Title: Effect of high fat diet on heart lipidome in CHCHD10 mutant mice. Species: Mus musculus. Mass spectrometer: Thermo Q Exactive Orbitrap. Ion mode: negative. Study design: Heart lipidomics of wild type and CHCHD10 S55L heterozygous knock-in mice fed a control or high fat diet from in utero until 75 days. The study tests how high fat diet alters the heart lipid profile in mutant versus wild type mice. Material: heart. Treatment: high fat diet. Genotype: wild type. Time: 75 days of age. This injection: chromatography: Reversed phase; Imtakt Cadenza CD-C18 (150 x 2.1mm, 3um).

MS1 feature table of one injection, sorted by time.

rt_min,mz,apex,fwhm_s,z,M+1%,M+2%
16.22,1007.5356,7.3e4,6,-,-,-
16.22,283.2642,5.7e4,6,-,-,-
16.23,806.4962,5.3e5,13,1,53,-
16.23,694.4820,3.4e5,12,1,39,-
16.23,1576.0738,2.7e5,10,1,90,45
16.23,823.4856,1.0e5,8,-,-,-
16.23,962.5409,7.5e4,10,-,-,-
16.23,1045.5241,7.0e4,7,-,-,-
16.25,961.5487,1.4e5,13,1,42,-
16.25,1048.5058,7.0e4,10,-,-,-
16.27,712.4929,2.2e5,14,1,55,-
16.27,1006.5327,9.7e4,16,-,-,-
16.27,845.5523,9.0e4,9,-,-,-
16.27,870.5602,8.5e4,10,-,-,-
16.27,724.4935,8.4e4,6,-,-,-
16.27,1003.5163,7.7e4,6,-,-,-
16.27,547.5074,6.9e4,12,-,-,-
16.27,994.5249,6.8e4,7,-,-,-
16.27,309.1706,6.5e4,6,-,-,-
16.27,297.2431,6.0e4,21,-,-,-
16.29,838.5008,5.1e5,10,1,66,-
16.29,855.4916,1.7e5,9,-,-,-
16.29,822.5664,1.3e5,9,-,-,-
16.29,922.5707,1.1e5,12,-,-,-
16.29,1566.9636,9.4e4,20,-,-,-
16.29,784.5145,8.5e4,10,1,72,-
16.29,833.5103,8.0e4,7,-,-,-
16.29,900.4728,6.7e4,6,-,-,-
16.29,947.5750,5.7e4,10,-,-,-
16.31,839.5441,2.5e5,9,-,-,-
16.31,249.9777,1.1e5,21,-,-,-
16.31,297.1525,9.8e4,17,-,-,-
16.31,906.4881,8.9e4,9,1,60,-
16.31,1207.7586,7.6e4,9,-,-,-
16.31,1557.0927,6.1e4,7,-,-,-
16.31,564.4975,6.0e4,6,-,-,-
16.31,1002.5063,5.7e4,8,-,-,-
16.33,818.5173,3.6e5,9,-,-,-
16.33,767.5189,2.3e5,9,1,39,-
16.33,892.4876,2.1e5,12,-,-,-
16.33,836.5813,1.7e5,8,1,50,-
16.33,900.5288,9.4e4,8,-,-,-
16.33,1037.4957,8.8e4,12,-,-,-
16.33,1441.0791,8.7e4,8,1,102,-
16.33,1570.1138,8.7e4,8,1,119,-
16.33,690.5078,8.3e4,7,-,-,-
16.33,690.0050,5.8e4,14,-,-,-
16.33,560.4765,5.7e4,7,-,-,-
16.33,299.2588,5.5e4,7,-,-,-
16.35,883.5394,5.1e5,10,1,41,-
16.35,675.5204,2.1e5,10,1,53,-
16.35,1473.0814,2.1e5,8,1,95,44
16.35,1453.0926,1.3e5,9,1,118,58
16.35,945.5121,9.9e4,8,-,-,-
16.35,901.5356,9.8e4,7,-,-,-
16.35,906.6163,9.5e4,9,-,-,-
16.35,762.5735,9.2e4,8,-,-,-
16.35,732.4982,8.2e4,9,-,-,-
16.35,906.5398,7.2e4,10,-,-,-
16.35,221.1542,7.0e4,10,-,-,-
16.35,235.9256,6.3e4,12,-,-,-
16.37,1553.1273,4.6e5,9,1,108,53
16.37,832.5437,3.4e5,9,1,54,-
16.37,831.5272,2.4e5,10,-,-,-
16.37,720.4977,1.5e5,10,-,-,-
16.37,951.5264,1.2e5,6,1,81,-
16.37,895.4974,9.8e4,7,-,-,-
16.37,629.5146,6.8e4,8,-,-,-
16.39,877.5261,3.3e5,8,-,-,-
16.39,814.5354,1.8e5,9,-,-,-
16.39,1467.1232,1.2e5,7,1,73,-
16.39,899.5148,8.2e4,5,-,-,-
16.39,650.9494,8.0e4,12,-,-,-
16.39,1541.0649,8.0e4,7,-,-,-
16.39,804.5184,5.7e4,9,-,-,-
16.41,1518.1202,2.6e5,8,1,66,31
16.41,799.5390,2.3e5,12,-,-,-
16.41,806.5368,1.8e5,14,-,-,-
16.41,970.5798,8.3e4,7,-,-,-
16.43,924.4981,3.6e5,9,1,59,-
16.43,1559.0769,3.1e5,7,1,94,51
16.43,716.5028,1.0e5,9,-,-,-
16.43,937.4563,1.0e5,8,-,-,-
16.43,782.5366,9.5e4,9,-,-,-
16.43,896.4993,8.2e4,8,-,-,-
16.43,717.5060,7.9e4,5,-,-,-
16.43,894.5004,7.2e4,9,-,-,-
16.45,809.5185,5.2e5,9,1,67,-
16.45,231.9313,2.7e5,22,-,-,-
16.45,919.5051,2.2e5,10,1,69,-
16.45,932.5034,1.6e5,8,-,-,-
16.45,634.8812,1.1e5,12,-,-,-
16.47,918.4802,3.7e5,8,-,-,-
16.47,860.5442,3.4e5,13,-,-,-
16.47,902.5179,2.6e5,7,-,-,-
16.47,975.4557,1.6e5,7,1,94,-
16.47,689.5475,1.5e5,10,-,-,-
16.47,840.5730,1.4e5,9,-,-,-
16.47,934.4566,1.1e5,7,-,-,-
16.48,208.6347,3.6e5,8,-,-,-
16.48,979.4525,3.6e5,8,1,55,-
16.48,872.4863,3.2e5,8,1,50,-
16.48,799.6283,2.1e5,7,-,-,-
16.48,1485.2030,1.5e5,5,-,-,-
16.48,1566.0710,1.3e5,6,1,120,-
16.48,208.7601,5.6e4,7,-,-,-
16.50,1572.1689,4.3e5,7,1,106,38
16.50,747.4958,4.0e5,17,1,43,-
16.50,325.1841,3.1e5,30,-,-,-
16.50,892.5712,2.7e5,9,-,-,-
16.50,208.8855,1.7e5,8,-,-,-
16.50,938.4551,5.6e4,5,-,-,-
16.52,1529.1277,5.8e5,8,1,87,56
16.52,850.6258,2.5e5,13,1,67,-
16.52,810.5668,1.9e5,9,-,-,-
16.52,207.6352,1.4e5,7,-,-,-
16.52,760.5227,1.4e5,9,-,-,-
16.52,1266.9848,1.3e5,15,-,-,-
16.54,781.6305,5.2e5,11,-,-,-
16.54,956.5195,2.8e5,10,1,80,-
16.54,878.5308,2.7e5,11,1,58,-
16.54,722.6150,2.4e5,13,-,-,-
16.54,1165.9880,2.1e5,30,-,-,-
16.54,723.6206,1.8e5,10,-,-,-
16.54,873.5493,1.8e5,9,-,-,-
16.54,805.5382,1.7e5,22,-,-,-
16.54,772.6077,9.3e4,8,-,-,-
16.56,1564.1982,5.7e5,9,1,98,51
16.56,1558.1049,2.5e5,6,-,-,-
16.56,827.1940,2.1e5,7,-,-,-
16.56,1031.5389,1.9e5,8,-,-,-
16.56,962.5339,1.4e5,9,-,-,-
16.58,910.5207,3.0e5,6,1,61,-
16.58,559.4733,1.6e5,7,-,-,-
16.60,206.6429,7.0e5,9,-,-,-
16.60,759.5181,4.2e5,16,-,-,-
16.60,864.5753,2.7e5,10,-,-,-
16.60,828.4854,2.6e5,10,-,-,-
16.60,206.7684,1.8e5,6,-,-,-
16.62,723.4973,3.2e5,7,-,-,-
16.62,206.8938,2.9e5,9,-,-,-
16.62,845.5566,2.7e5,8,-,-,-
16.62,1466.9717,2.0e5,28,-,-,-
16.64,213.8260,1.9e5,9,-,-,-
16.70,821.5358,4.9e5,13,-,-,-
16.71,869.5688,5.1e5,11,-,-,-
16.71,884.8536,4.9e5,11,-,-,-
16.71,231.9310,4.0e5,6,-,-,-
16.71,1015.5109,3.0e5,8,-,-,-
16.71,865.5771,2.1e5,14,-,-,-
16.73,732.4964,6.2e5,10,1,42,-
16.73,221.6409,5.0e5,13,-,-,-
16.73,886.2271,3.7e5,13,-,-,-
16.73,221.5155,1.5e5,10,-,-,-
16.73,213.1469,1.3e5,8,-,-,-
16.75,842.5474,6.4e5,13,-,-,-
16.75,205.1477,1.6e5,8,-,-,-
16.75,221.8917,1.0e5,10,-,-,-
16.77,892.4649,2.7e5,7,-,-,-
16.79,825.5060,2.6e5,6,-,-,-
16.83,293.1757,3.8e5,8,-,-,-
16.85,874.5607,3.9e5,9,1,56,-
16.85,851.5204,3.1e5,6,-,-,-
16.87,880.5990,6.1e5,17,-,-,-
16.87,872.4834,2.7e5,7,-,-,-
16.87,918.4827,2.5e5,9,-,-,-
16.89,789.1026,2.2e5,7,-,-,-
16.89,900.5741,2.1e5,8,-,-,-
16.89,200.9542,7.2e4,6,-,-,-
16.91,760.5152,4.4e5,16,1,27,-
16.92,877.5808,6.5e5,14,-,-,-
16.92,1584.1186,5.1e5,9,1,70,-
16.92,902.5524,3.7e5,6,-,-,-
16.92,219.0140,2.6e5,8,-,-,-
16.94,932.5200,3.2e5,6,-,-,-
16.94,758.5129,3.0e5,14,-,-,-
16.94,233.1541,1.3e5,9,-,-,-
16.96,772.5297,5.6e5,11,-,-,-
16.96,200.8933,3.4e5,10,-,-,-
16.96,801.9798,2.4e5,5,-,-,-
16.98,1366.9782,2.1e5,13,-,-,-
16.98,860.5428,2.0e5,6,-,-,-
16.98,200.7680,1.2e5,10,-,-,-
17.00,720.4975,5.4e5,13,-,-,-
17.00,854.5310,2.2e5,14,-,-,-
17.00,759.5187,1.9e5,10,-,-,-
17.02,1537.0544,3.5e5,9,1,80,65
17.02,699.4972,2.8e5,7,-,-,-
17.04,929.5370,3.4e5,14,1,86,-
17.04,821.5508,2.7e5,18,-,-,-
17.06,905.6106,2.4e5,15,-,-,-
17.06,203.8555,1.7e5,6,-,-,-
17.06,281.2482,6.6e4,9,-,-,-
17.06,215.3899,6.4e4,10,-,-,-
17.10,1595.1153,4.7e5,17,-,-,-
17.10,878.5542,4.0e5,14,1,60,50
17.10,207.1465,3.0e5,11,-,-,-
17.10,827.9492,1.7e5,11,-,-,-
17.10,207.3975,1.3e5,11,-,-,-
17.12,828.5112,5.7e5,8,-,-,-
17.12,1266.9818,1.4e5,13,-,-,-
17.13,815.5059,6.7e5,15,1,48,-
17.13,890.5926,1.3e5,8,-,-,-
17.13,770.5156,1.3e5,10,-,-,-
17.13,964.5517,1.2e5,8,1,39,-
17.15,958.5328,1.8e5,13,-,-,-
17.15,829.2146,1.2e5,11,-,-,-
17.17,873.5520,2.2e5,13,1,61,-
17.19,783.6420,1.3e5,13,-,-,-
17.19,235.9258,9.3e4,15,-,-,-
17.21,840.5770,3.9e5,15,1,71,-
17.21,858.5237,3.0e5,11,1,51,-
17.21,894.5467,2.3e5,9,-,-,-
17.21,249.9779,1.9e5,7,-,-,-
17.21,1520.0704,1.5e5,8,-,-,-
17.21,954.5410,1.3e5,7,-,-,-
17.23,688.4934,3.3e5,13,1,32,-
17.23,1487.0289,1.8e5,6,-,-,-
17.23,689.5598,1.0e5,9,-,-,-
17.23,634.8817,9.9e4,7,-,-,-
17.23,817.5713,9.8e4,6,-,-,-
17.23,690.5596,8.5e4,6,-,-,-
17.25,723.5172,2.8e5,9,-,-,-
17.25,823.4845,1.4e5,9,1,66,-
17.25,747.5594,1.4e5,5,-,-,-
17.25,1444.0945,1.1e5,5,-,-,-
17.25,1503.0214,1.0e5,6,-,-,-
17.25,752.5235,7.0e4,8,-,-,-
17.27,904.5697,5.6e5,11,1,44,-
17.27,1496.0681,4.1e5,9,1,108,-
17.27,1528.0381,3.1e5,11,-,-,-
17.27,808.5494,2.0e5,10,-,-,-
17.27,868.4646,1.9e5,8,-,-,-
17.27,918.5866,1.6e5,5,-,-,-
17.27,874.4839,1.3e5,9,-,-,-
17.27,895.5802,1.2e5,6,-,-,-
17.27,1489.0383,1.1e5,5,-,-,-
17.27,923.5807,1.1e5,6,-,-,-
17.29,857.6016,3.0e5,23,-,-,-
17.29,801.5032,2.4e5,7,-,-,-
17.29,822.4713,1.8e5,7,-,-,-
17.29,1526.0307,1.7e5,7,1,69,-
17.31,823.5491,2.8e5,11,-,-,-
17.31,925.5919,1.3e5,7,-,-,-
17.31,1584.1248,8.1e4,9,-,-,-
17.33,1513.0474,3.4e5,9,1,127,-
17.33,1581.1082,2.9e5,13,-,-,-
17.33,1555.0623,2.3e5,8,-,-,-
17.33,696.4975,1.9e5,13,-,-,-
17.33,1597.1098,1.3e5,9,-,-,-
17.35,842.5495,6.4e5,9,1,68,42
17.35,1556.1041,5.2e5,7,1,113,63
17.35,1529.0408,3.1e5,13,-,-,-
17.35,708.4981,2.4e5,13,-,-,-
17.35,213.1469,1.8e5,8,-,-,-
17.35,936.5372,1.5e5,7,-,-,-
17.36,777.5246,3.0e5,15,-,-,-
17.36,848.4857,2.8e5,13,-,-,-
17.36,215.0096,2.7e5,34,-,-,-
17.36,744.5633,2.5e5,13,-,-,-
17.36,201.6906,7.5e4,9,-,-,-
17.36,213.3979,6.1e4,10,-,-,-
17.38,1539.0620,6.6e5,10,1,78,41
17.38,864.6061,5.1e5,9,-,-,-
17.38,561.5230,4.1e5,9,1,40,-
17.38,1582.1140,3.6e5,10,1,70,-
17.38,951.6075,2.6e5,3,-,-,-
17.38,862.5033,1.9e5,10,-,-,-
17.38,303.2330,7.3e4,17,-,-,-
17.38,217.7376,5.7e4,8,-,-,-
17.40,793.5547,5.7e5,17,1,40,-
17.40,1517.1306,4.5e5,9,1,129,60
17.40,904.6087,4.1e5,11,-,-,-
17.40,1552.0420,3.6e5,13,1,93,99
17.40,827.5202,3.4e5,14,-,-,-
17.40,894.4819,3.4e5,14,1,49,-
17.40,776.5212,3.1e5,16,-,-,-
17.40,1599.1192,1.7e5,11,-,-,-
17.40,787.5708,1.6e5,11,-,-,-
17.42,793.6092,2.6e5,8,1,55,-
17.42,849.4944,2.2e5,14,-,-,-
17.42,763.9630,1.7e5,8,-,-,-
17.42,765.0656,1.7e5,7,-,-,-
17.42,578.5137,6.7e4,13,-,-,-
17.44,800.5497,2.6e5,15,-,-,-
17.44,737.5846,1.4e5,7,-,-,-
17.44,735.5173,7.3e4,10,-,-,-
17.46,848.5447,4.8e5,15,-,-,-
17.46,1598.1113,2.0e5,15,-,-,-
17.46,1594.1363,1.9e5,7,-,-,-
17.48,554.4791,3.6e5,9,1,34,-
17.48,865.5907,2.3e5,11,-,-,-
17.48,807.5189,1.8e5,13,-,-,-
17.48,946.5795,1.7e5,13,-,-,-
17.50,878.5538,5.5e5,9,1,59,-
17.50,955.5537,5.4e5,10,1,68,-
17.50,734.5133,1.8e5,9,-,-,-
17.50,954.0086,1.6e5,7,-,-,-
17.50,951.4575,1.2e5,10,-,-,-
17.52,750.5436,2.9e5,10,1,43,-
17.52,768.5557,2.5e5,8,1,33,-
17.52,571.4691,1.3e5,10,-,-,-
17.54,922.5779,3.5e5,25,1,46,-
17.54,1577.1330,1.9e5,7,-,-,-
17.54,773.5928,1.7e5,5,-,-,-
17.54,1165.9881,1.7e5,13,-,-,-
17.54,857.5127,1.5e5,5,-,-,-
17.54,233.1545,1.2e5,18,-,-,-
17.54,221.8943,1.1e5,9,-,-,-
17.56,904.5690,5.8e5,8,1,51,19
17.56,1556.0996,4.8e5,30,-,-,-
17.56,841.5216,3.6e5,10,-,-,-
17.56,773.6072,2.2e5,11,-,-,-
17.56,773.4605,2.2e5,6,-,-,-
17.56,864.5698,1.4e5,9,-,-,-
17.57,849.5651,6.2e5,25,-,-,-
17.57,1275.7514,2.1e5,6,-,-,-
17.57,1480.0412,2.0e5,6,1,114,-
17.57,908.5642,1.4e5,5,-,-,-
17.57,1565.1107,1.2e5,8,-,-,-
17.57,1525.1068,9.8e4,5,-,-,-
17.59,761.5323,1.8e5,7,-,-,-
17.59,1498.0782,1.5e5,5,-,-,-
17.59,801.5649,1.4e5,9,-,-,-
17.59,633.8856,1.0e5,16,-,-,-
17.59,690.0052,9.7e4,11,-,-,-
17.61,1542.0908,1.9e5,6,1,126,-
17.61,891.4361,1.5e5,9,-,-,-
17.61,1566.9628,1.2e5,13,-,-,-
17.61,894.4437,1.2e5,8,-,-,-
17.63,1538.0933,7.2e5,8,1,93,40
17.63,1530.0897,4.3e5,16,-,-,-
17.63,1506.0796,3.0e5,9,1,90,-
17.63,877.4751,2.7e5,10,-,-,-
17.63,736.5518,1.4e5,13,-,-,-
17.63,1486.0253,1.4e5,9,-,-,-
17.63,746.9719,1.2e5,5,-,-,-
17.65,933.5987,3.0e5,13,1,64,-
17.65,882.4877,2.3e5,9,1,55,-
17.67,1516.0098,4.2e5,8,1,106,75
17.67,1536.0417,2.7e5,16,1,109,-
17.67,1456.0396,2.4e5,6,1,99,-
17.67,934.4487,2.4e5,13,-,-,-
17.67,905.6112,2.1e5,8,-,-,-
17.67,1528.0693,1.6e5,9,-,-,-
17.67,297.1526,1.6e5,15,-,-,-
17.67,232.3696,1.0e5,11,-,-,-
17.67,294.1788,6.6e4,18,-,-,-
17.69,1524.0498,5.8e5,10,1,88,37
17.69,876.4723,4.9e5,10,-,-,-
17.69,325.1842,4.4e5,28,1,19,-
17.69,747.0482,4.1e5,7,1,40,-
17.69,1505.0750,3.3e5,8,-,-,-
17.69,1510.0272,2.0e5,8,1,103,-
17.69,787.5970,1.8e5,10,-,-,-
17.69,846.4373,1.7e5,10,-,-,-
17.69,232.3642,8.9e4,10,-,-,-
17.69,1564.1004,8.5e4,9,-,-,-
17.71,830.4775,4.8e5,11,1,55,-
17.71,858.5246,3.3e5,14,1,63,-
17.71,1554.0876,3.2e5,11,1,89,-
17.71,1249.7785,2.6e5,8,-,-,-
17.71,634.8819,1.6e5,17,1,59,-
17.73,293.1759,5.3e5,33,-,-,-
17.73,933.4470,3.4e5,13,-,-,-
17.73,231.9315,3.1e5,26,-,-,-
17.73,844.4900,2.2e5,13,-,-,-
17.73,880.5711,2.1e5,10,1,38,-
17.73,1579.0792,1.7e5,7,-,-,-
17.73,236.1051,1.7e5,7,-,-,-
17.73,602.8910,1.5e5,13,-,-,-
17.75,339.1997,3.5e5,23,-,-,-
17.75,1561.0658,3.1e5,6,-,-,-
17.75,1482.0572,2.2e5,6,1,79,-
17.75,694.9958,2.0e5,7,-,-,-
17.75,570.4664,1.6e5,7,-,-,-
17.77,808.5118,6.0e5,14,-,-,-
17.77,1233.7831,5.2e5,10,1,81,39
17.77,1539.0651,3.7e5,9,-,-,-
17.77,327.2327,1.6e5,10,-,-,-
17.77,221.1543,8.2e4,23,-,-,-
17.79,1542.0296,3.5e5,8,1,75,-
17.79,1578.0759,1.3e5,5,-,-,-
17.79,211.8248,6.4e4,7,-,-,-
17.80,311.1687,4.2e5,47,-,-,-
17.80,794.5344,3.0e5,14,1,44,-
17.80,902.4856,2.4e5,9,-,-,-
17.80,856.4929,2.3e5,8,-,-,-
17.80,870.5035,1.6e5,5,-,-,-
17.82,952.5905,7.4e5,9,1,50,30
17.82,1540.1117,3.8e5,6,1,118,-
17.82,959.6156,1.4e5,6,-,-,-
17.84,848.5828,5.2e5,9,1,41,-
17.84,752.5238,3.1e5,11,1,42,-
17.84,1566.1218,2.4e5,6,1,126,-
17.84,1558.1115,2.4e5,10,1,50,-
17.84,824.5466,1.8e5,11,-,-,-
17.84,473.2821,1.5e5,24,-,-,-
17.84,823.5515,1.5e5,8,-,-,-
17.84,845.5674,1.4e5,7,-,-,-
